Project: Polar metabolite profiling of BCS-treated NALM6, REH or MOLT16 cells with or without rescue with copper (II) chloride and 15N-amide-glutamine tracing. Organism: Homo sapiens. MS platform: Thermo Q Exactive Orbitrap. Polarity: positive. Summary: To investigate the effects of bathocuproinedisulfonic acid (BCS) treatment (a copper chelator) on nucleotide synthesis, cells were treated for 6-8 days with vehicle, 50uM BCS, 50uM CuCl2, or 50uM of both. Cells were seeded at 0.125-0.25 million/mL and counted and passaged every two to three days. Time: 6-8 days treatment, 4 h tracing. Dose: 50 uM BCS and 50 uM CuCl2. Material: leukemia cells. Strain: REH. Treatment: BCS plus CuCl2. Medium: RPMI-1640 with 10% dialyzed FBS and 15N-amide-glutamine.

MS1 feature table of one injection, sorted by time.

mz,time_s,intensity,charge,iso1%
395.108,702,7.9e4,-,-
346.086,703,7.5e5,1,16
226.075,703,2.3e5,-,-
327.102,703,1.2e5,-,-
512.137,703,1.0e5,-,-
206.077,703,9.1e4,-,-
407.091,703,8.4e4,-,-
405.074,705,2.6e5,-,-
336.091,705,2.2e5,-,-
275.050,705,1.7e5,-,-
268.066,705,1.4e5,-,-
274.066,705,1.3e5,-,-
437.104,705,1.3e5,-,-
444.078,705,1.1e5,-,-
457.072,705,8.6e4,-,-
485.012,705,7.3e4,-,-
260.039,706,8.7e5,1,9
386.079,706,6.4e5,1,12
211.019,706,2.2e5,-,-
129.018,706,2.0e5,-,-
255.008,706,1.9e5,-,-
410.139,706,1.8e5,-,-
469.129,706,1.8e5,-,-
474.084,706,1.5e5,-,-
209.049,706,1.5e5,-,-
443.094,706,1.4e5,-,-
445.038,706,1.2e5,-,-
434.091,706,1.0e5,-,-
742.003,706,9.8e4,-,-
449.033,706,9.1e4,-,-
354.037,706,8.5e4,-,-
451.049,706,8.1e4,-,-
81.045,706,7.9e4,-,-
333.092,706,7.5e4,-,-
383.092,708,6.7e5,1,15
320.107,708,4.2e5,-,-
302.097,708,3.2e5,-,-
319.064,708,2.8e5,-,-
336.999,708,1.8e5,-,-
238.038,708,1.3e5,-,-
740.009,708,1.2e5,-,-
487.028,708,1.1e5,-,-
332.044,708,1.0e5,-,-
345.054,708,9.2e4,-,-
272.087,708,9.0e4,-,-
379.086,708,8.4e4,-,-
209.056,708,8.3e4,-,-
410.092,708,8.1e4,-,-
635.137,708,7.5e4,-,-
126.019,708,7.5e4,-,-
219.057,708,7.3e4,-,-
231.061,709,8.6e5,1,10
613.155,709,7.3e5,1,29
193.009,709,1.5e5,-,-
264.082,709,1.4e5,-,-
616.159,709,9.2e4,-,-
398.091,709,9.2e4,-,-
446.091,709,7.7e4,-,-
319.076,711,5.9e5,1,11
233.026,711,4.0e5,-,-
174.998,711,3.4e5,-,-
162.040,711,2.8e5,-,-
360.052,711,2.7e5,-,-
598.000,711,2.6e5,1,28
240.050,711,2.1e5,-,-
289.066,711,2.0e5,-,-
266.026,711,8.8e4,-,-
147.029,712,6.8e5,-,-
244.045,712,6.7e5,1,9
220.093,712,5.0e5,-,-
443.051,712,4.3e5,1,23
465.033,712,2.6e5,1,29
172.024,712,2.1e5,-,-
165.051,712,1.7e5,-,-
323.045,712,1.4e5,-,-
302.061,712,9.9e4,-,-
226.035,712,9.6e4,-,-
211.035,712,8.6e4,-,-
460.078,712,7.9e4,-,-
619.163,714,4.6e5,1,20
261.071,714,1.7e5,-,-
213.036,714,1.5e5,-,-
274.040,714,1.1e5,-,-
315.066,714,1.1e5,-,-
141.051,714,8.3e4,-,-
164.067,715,9.3e5,1,12
176.103,715,4.3e5,-,-
82.014,715,1.8e5,-,-
200.041,715,1.2e5,-,-
196.026,715,9.3e4,-,-
172.061,715,8.9e4,-,-
380.092,715,8.4e4,-,-
194.030,715,8.0e4,-,-
277.102,717,3.5e5,-,-
236.051,717,2.9e5,-,-
269.037,717,2.0e5,-,-
197.023,717,1.6e5,-,-
259.092,717,1.4e5,-,-
506.077,717,1.2e5,-,-
411.123,717,9.3e4,-,-
593.080,717,8.6e4,-,-
388.047,718,6.6e5,1,13
265.066,718,2.0e5,-,-
344.058,718,1.9e5,-,-
404.021,718,1.2e5,-,-
211.003,718,8.7e4,-,-
344.990,718,7.4e4,-,-
126.055,720,5.3e5,-,-
203.150,720,1.4e5,-,-
746.096,720,1.2e5,-,-
454.096,720,1.1e5,-,-
144.066,721,4.5e5,-,-
117.114,721,9.2e4,-,-
247.092,721,8.2e4,-,-
263.087,724,5.7e5,-,-
245.076,724,2.6e5,-,-
467.113,724,1.4e5,-,-
259.021,724,7.6e4,-,-
249.071,726,4.6e5,-,-
333.055,726,9.3e4,-,-
428.082,727,2.2e5,-,-
475.082,727,2.1e5,1,23
308.108,727,8.9e4,-,-
190.119,729,2.6e5,-,-
142.939,730,1.0e5,-,-
618.195,730,8.7e4,-,-
484.975,732,6.8e5,-,-
444.030,732,1.4e5,-,-
717.977,732,1.2e5,-,-
290.268,732,8.0e4,-,-
548.970,733,8.7e5,1,28
507.940,733,8.7e5,1,30
502.003,733,5.5e5,-,-
184.108,733,4.5e5,-,-
613.122,733,3.2e5,1,28
547.973,733,3.1e5,-,-
447.021,733,1.2e5,-,-
706.222,733,1.1e5,-,-
523.972,733,1.0e5,-,-
529.938,733,8.9e4,-,-
524.970,735,3.3e5,1,26
506.942,735,2.9e5,-,-
370.096,735,8.2e4,-,-
97.027,735,8.0e4,-,-
417.969,736,2.1e5,-,-
401.102,736,1.8e5,-,-
505.095,736,1.0e5,-,-
97.029,736,1.0e5,-,-
618.069,736,8.6e4,-,-
529.924,736,8.3e4,-,-
320.060,738,6.2e5,1,13
384.076,738,4.7e5,1,16
310.007,738,1.5e5,-,-
264.082,738,1.2e5,-,-
176.995,738,1.0e5,-,-
292.981,738,9.2e4,-,-
227.030,738,8.6e4,-,-
245.040,739,2.3e5,-,-
389.031,739,1.5e5,-,-
243.026,739,1.4e5,-,-
305.060,739,1.3e5,-,-
439.938,739,1.2e5,1,33
344.070,739,7.8e4,-,-
225.016,739,7.3e4,-,-
256.030,741,1.7e5,-,-
215.016,742,8.1e5,1,8
341.002,742,6.0e5,1,6
297.055,742,2.6e5,1,16
337.075,742,1.9e5,-,-
337.134,742,1.5e5,-,-
345.055,742,8.3e4,-,-
362.984,744,3.0e5,-,-
284.059,744,1.3e5,-,-
236.998,744,9.5e4,-,-
362.082,745,5.5e5,1,14
507.055,745,1.3e5,-,-
385.047,745,1.2e5,-,-
396.075,745,1.2e5,-,-
384.966,745,1.2e5,-,-
400.968,745,7.7e4,-,-
461.103,750,1.8e5,-,-
483.991,751,4.1e5,-,-
505.959,751,2.0e5,-,-
507.109,751,1.5e5,1,24
507.955,753,4.5e5,1,25
484.989,753,4.3e5,-,-
485.986,754,8.0e5,1,12
506.958,754,2.3e5,-,-
353.002,754,7.6e4,-,-
266.050,756,1.5e5,-,-
271.005,757,1.4e5,-,-
342.041,757,1.1e5,-,-
640.042,757,7.9e4,-,-
286.979,757,7.7e4,-,-
400.087,759,1.0e5,-,-
249.024,759,9.3e4,-,-
306.092,760,4.7e5,-,-
328.074,760,4.3e5,-,-
361.039,760,3.7e5,-,-
383.021,760,3.3e5,1,16
248.040,760,3.1e5,-,-
378.065,760,1.9e5,-,-
263.087,760,1.7e5,-,-
280.113,760,1.1e5,-,-
344.047,760,7.9e4,-,-
359.057,762,2.7e5,-,-
993.504,762,1.7e5,1,34
993.905,762,1.7e5,-,-
493.094,762,1.3e5,-,-
827.753,762,8.4e4,-,-
189.160,763,2.7e5,-,-
403.060,763,2.5e5,1,16
425.043,763,1.6e5,-,-
994.105,763,1.3e5,-,-
392.081,763,9.3e4,-,-
176.140,763,8.7e4,-,-
259.938,763,8.5e4,-,-
710.074,765,4.1e5,-,-
709.931,765,3.0e5,1,14
828.088,765,2.1e5,3,87
710.360,765,1.9e5,-,-
710.503,765,1.5e5,-,-
234.077,765,1.5e5,-,-
994.304,765,9.4e4,-,-
243.964,766,7.2e5,1,7
402.086,766,3.5e5,1,12
407.042,766,3.5e5,1,15
709.788,766,2.4e5,-,-
284.991,766,1.7e5,-,-
827.920,766,1.6e5,3,159
464.940,766,1.4e5,-,-
304.022,766,1.2e5,-,-
320.000,766,1.1e5,-,-
345.049,766,1.0e5,-,-
362.036,766,1.0e5,-,-
710.646,766,8.9e4,-,-
343.026,766,8.6e4,-,-
424.101,768,5.2e5,1,17
710.217,768,2.7e5,-,-
463.071,768,1.2e5,-,-
480.098,769,3.4e5,1,19
333.092,769,3.3e5,1,12
485.053,769,1.6e5,-,-
621.315,769,1.5e5,-,-
993.704,771,1.9e5,-,-
369.248,771,1.4e5,-,-
302.242,771,1.3e5,-,-
709.644,771,1.2e5,-,-
321.044,772,1.2e5,-,-
397.087,772,7.4e4,-,-
116.071,774,7.1e5,-,-
334.076,774,3.1e5,1,13
510.121,774,7.8e4,-,-
115.087,775,1.6e5,-,-
406.058,777,2.1e5,1,15
621.440,778,1.4e5,-,-
377.081,778,9.2e4,-,-
993.303,780,1.2e5,-,-
253.103,783,4.3e5,1,10
536.007,783,1.2e5,-,-
621.189,783,1.1e5,2,80
446.093,783,8.3e4,-,-
180.972,785,9.5e4,-,-
339.054,786,1.1e5,-,-
409.116,789,3.0e5,-,-
162.962,791,2.4e5,-,-
184.944,791,1.6e5,-,-
526.989,792,5.8e5,1,12
407.018,792,1.7e5,-,-
589.984,792,1.4e5,1,25
621.815,792,8.5e4,-,-
171.029,792,8.2e4,-,-
327.033,792,8.0e4,-,-
345.044,794,5.8e5,1,15
523.998,794,5.4e5,1,36
548.960,794,1.7e5,1,33
545.966,794,1.7e5,1,42
482.113,794,1.4e5,-,-
386.070,794,1.4e5,-,-
586.993,794,1.1e5,1,58
358.075,794,8.8e4,-,-
153.018,794,8.1e4,-,-
566.966,794,7.9e4,-,-
401.010,795,5.8e5,1,19
317.049,795,1.2e5,-,-
421.108,795,9.2e4,-,-
621.565,797,1.3e5,-,-
369.052,798,2.8e5,1,13
278.133,800,1.4e5,-,-
286.055,800,8.3e4,-,-
144.102,801,2.0e5,-,-
513.120,801,8.2e4,-,-
161.129,803,4.6e5,1,9
520.105,804,3.3e5,1,21
457.074,806,9.4e4,-,-
366.065,809,7.5e5,1,13
393.003,809,1.1e5,-,-
525.084,809,7.4e4,-,-
371.020,810,4.2e5,1,12
331.028,812,1.2e5,-,-
348.055,813,1.3e5,-,-
234.982,824,2.0e5,-,-
172.982,824,8.7e4,-,-
320.107,827,9.2e4,-,-
369.052,833,8.0e4,-,-
347.071,835,4.1e5,1,16
382.013,835,1.5e5,-,-
714.889,835,8.7e4,-,-
188.176,835,8.1e4,-,-
258.060,836,3.3e5,1,13
388.021,836,2.6e5,-,-
441.134,836,2.5e5,-,-
660.171,836,1.6e5,-,-
714.639,836,1.4e5,-,-
555.145,836,1.3e5,-,-
714.806,836,1.0e5,-,-
714.722,836,1.0e5,-,-
322.060,836,9.5e4,-,-
709.088,836,8.2e4,-,-
156.029,836,8.1e4,-,-
214.180,836,7.9e4,-,-
366.039,838,9.4e5,1,12
276.070,838,6.4e5,1,13
194.045,838,5.7e5,1,11
246.180,838,5.0e5,1,13
212.055,838,4.3e5,1,10
286.055,838,4.2e5,1,10
687.106,838,3.5e5,1,20
380.128,838,2.5e5,1,15
73.902,838,1.8e5,-,-
474.084,838,1.5e5,1,23
240.050,838,1.3e5,-,-
681.096,838,1.3e5,-,-
422.035,838,1.3e5,-,-
344.035,838,1.1e5,-,-
344.079,838,1.1e5,-,-
425.139,838,8.3e4,-,-
176.034,838,8.2e4,-,-
400.052,838,7.6e4,-,-
339.101,838,7.4e4,-,-
222.039,838,7.4e4,-,-
476.196,839,2.7e5,-,-
468.181,839,1.5e5,-,-
385.071,839,1.5e5,1,26
407.053,841,1.1e5,1,31
464.003,841,1.1e5,-,-
203.103,842,2.5e5,-,-
138.092,842,9.6e4,-,-
119.090,842,8.3e4,-,-
84.081,842,8.1e4,-,-
90.095,844,1.3e5,-,-
136.100,844,1.2e5,-,-
154.124,845,2.4e5,-,-
129.102,845,1.6e5,-,-
403.047,845,1.1e5,-,-
137.117,847,1.2e5,-,-
714.555,847,1.0e5,-,-
147.077,847,1.0e5,-,-
111.092,848,2.8e5,-,-
248.123,848,8.1e4,-,-
199.091,850,1.6e5,-,-
177.109,850,1.1e5,-,-
507.055,856,1.3e5,1,20
88.076,865,6.1e5,-,-
710.502,865,8.9e4,-,-
371.020,868,1.2e5,-,-
70.065,870,2.4e5,-,-
366.065,870,2.1e5,1,17
138.105,871,1.4e5,-,-
185.118,871,1.4e5,-,-
175.110,873,3.9e5,-,-
175.107,873,1.3e5,-,-
75.075,873,9.2e4,-,-
157.134,873,8.7e4,-,-
70.065,874,3.3e5,-,-
199.144,874,1.2e5,-,-
139.123,876,4.2e5,-,-
238.114,876,7.9e4,-,-
158.093,877,8.3e5,1,10
130.098,877,6.1e5,-,-
175.111,877,4.8e5,-,-
219.083,877,3.9e5,-,-
175.057,877,1.3e5,-,-
157.109,877,9.9e4,-,-
122.085,877,7.8e4,-,-
207.109,879,3.3e5,-,-
253.096,879,1.7e5,-,-
185.136,879,1.7e5,-,-
198.149,879,9.0e4,-,-
338.340,879,8.6e4,-,-
197.101,880,8.0e5,1,10
175.127,880,4.9e5,-,-
184.130,880,3.8e5,-,-
229.091,880,1.2e5,-,-
75.076,880,1.2e5,-,-
186.134,880,1.0e5,-,-
219.109,880,9.7e4,-,-
179.091,880,8.3e4,-,-
175.136,880,7.7e4,-,-
175.095,880,7.4e4,-,-
